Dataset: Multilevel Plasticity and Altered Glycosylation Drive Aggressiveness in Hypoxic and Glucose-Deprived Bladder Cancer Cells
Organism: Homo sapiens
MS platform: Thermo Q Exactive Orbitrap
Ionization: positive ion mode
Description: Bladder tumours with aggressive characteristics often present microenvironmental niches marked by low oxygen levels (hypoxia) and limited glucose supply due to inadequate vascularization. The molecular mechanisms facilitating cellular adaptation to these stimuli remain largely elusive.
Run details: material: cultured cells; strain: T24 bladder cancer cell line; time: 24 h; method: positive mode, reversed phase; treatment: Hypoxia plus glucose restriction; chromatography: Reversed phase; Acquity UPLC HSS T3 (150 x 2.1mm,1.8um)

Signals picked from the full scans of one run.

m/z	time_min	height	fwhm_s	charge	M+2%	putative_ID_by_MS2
522.355	8.20	1.6e6	8	1	5	LPC 18:1, C26H52NO7P [M+H]+
104.107	8.20	6.4e5	9	-	-
280.655	8.20	5.8e5	8	2	-
245.175	8.24	3.7e5	7	-	-
308.279	8.26	8.9e5	8	1	-	C16H38NO4+
291.253	8.26	7.7e5	8	1	-
247.227	8.26	6.0e5	8	1	-
480.345	8.31	3.5e5	13	1	-
163.039	8.35	2.2e6	31	-	-
185.023	8.35	4.0e5	192	-	-
173.079	8.37	3.6e5	91	-	-
81.521	8.40	1.4e6	8	-	-
399.250	8.46	1.6e6	7	1	-	C18H39O7P [M+H]+
163.075	8.46	7.4e5	12	1	-	C10H11O2+
89.072	8.51	1.2e6	7	-	-
81.521	8.53	1.2e6	22	-	-
313.143	8.60	1.3e7	7	1	2
335.125	8.60	4.7e6	7	1	2
351.099	8.60	2.2e6	7	1	7
319.151	8.60	7.6e5	8	1	-
89.072	8.64	1.2e6	11	-	-
364.269	8.64	7.1e5	7	1	-
143.107	8.64	3.7e5	8	-	-
456.404	8.66	1.1e6	8	1	-	C27H54NO4+
269.247	8.71	6.2e5	7	-	-	C17H33O2+
84.081	8.73	3.6e6	8	-	-
148.973	8.75	3.5e5	5	-	-
317.115	8.77	6.4e6	10	1	7
223.096	8.77	3.2e6	6	1	-
437.208	8.77	1.5e6	6	2	-
285.167	8.77	1.5e6	25	1	-
363.111	8.77	1.0e6	9	1	-
404.138	8.77	7.0e5	8	1	-
298.132	8.77	6.5e5	6	2	-
302.070	8.77	6.0e5	8	1	-
429.219	8.77	4.5e5	5	-	-
167.034	8.77	4.0e5	6	-	-
246.007	8.77	3.9e5	6	-	-
326.194	8.77	3.8e5	27	1	-
209.088	8.77	3.6e5	9	-	-
343.096	8.77	3.4e5	8	-	-
149.023	8.80	1.9e8	8	1	1
279.159	8.80	1.4e8	8	1	2
205.086	8.80	3.0e7	8	1	1
301.141	8.80	1.8e7	10	1	2
190.050	8.80	3.9e6	8	1	-	C10H8NO3+
121.029	8.80	3.9e6	8	1	-
84.081	8.80	3.8e6	19	-	-
318.646	8.80	1.4e6	6	2	-
200.083	8.80	1.3e6	8	2	-
579.292	8.80	1.3e6	9	1	8
563.318	8.80	7.4e5	16	1	9
641.262	8.80	7.1e5	6	1	-
220.596	8.80	6.4e5	9	2	-
83.061	8.80	6.2e5	341	-	-
378.087	8.80	3.7e5	8	-	-
305.620	8.80	3.5e5	5	-	-
163.039	8.82	2.0e6	91	-	-
148.977	8.84	4.5e5	9	-	-
279.138	8.84	3.8e5	9	-	-
261.242	9.02	8.3e5	8	1	-
322.295	9.02	4.7e5	8	1	-
305.268	9.02	4.1e5	11	1	-
172.133	9.06	3.6e5	5	-	-	C9H18NO2+
482.324	9.08	3.8e5	7	1	-
89.072	9.11	1.1e6	24	-	-
89.072	9.20	1.2e6	8	1	-
524.371	9.22	7.6e5	8	1	-	LPC 18:0, C26H54NO7P [M+H]+
172.133	9.24	6.0e5	7	-	-	C9H18NO2+
308.258	9.35	5.5e5	8	1	-	C19H34NO2+
144.982	9.42	1.7e6	240	-	-
403.232	9.51	5.5e5	5	-	-
502.316	9.60	1.4e6	5	1	-	C29H44NO6+
485.289	9.60	9.2e5	5	1	-
280.263	9.60	6.9e5	7	-	-
275.258	9.69	7.8e5	7	1	-
251.047	9.88	1.9e6	8	1	-
352.321	9.90	3.5e5	8	-	-	C22H42NO2+
703.573	9.99	9.5e5	67	1	-
760.582	10.13	2.6e6	117	1	-	PC 34:1, C42H82NO8P [M+H]+
732.552	10.13	2.2e6	131	1	18
758.567	10.13	1.3e6	283	1	-	PC 34:2, C42H80NO8P [M+H]+
706.536	10.13	5.5e5	128	-	-	PC 30:0, C38H76NO8P [M+H]+
200.165	10.13	3.7e5	7	-	-	C11H22NO2+
256.263	10.15	1.7e6	5	1	-
746.567	10.19	3.4e5	121	-	-
762.589	10.19	3.4e5	107	1	-
654.331	10.33	2.0e6	5	1	-
637.304	10.33	1.0e6	4	1	-
282.279	10.40	2.3e6	7	1	-
315.253	10.53	2.2e6	11	1	-	Dibutyl sebacate, C18H34O4 [M+H]+
332.279	10.53	4.5e5	9	1	-
270.279	10.55	2.8e6	7	1	-	C17H36NO+
420.332	10.58	2.4e6	5	1	-
169.170	10.58	8.0e5	294	1	-	C10H21N2+
171.138	10.58	6.3e5	9	-	-
136.016	10.60	4.8e5	19	-	-
94.066	10.62	3.7e5	515	-	-
335.221	10.64	5.5e5	9	1	-
136.063	10.67	4.3e5	20	-	-
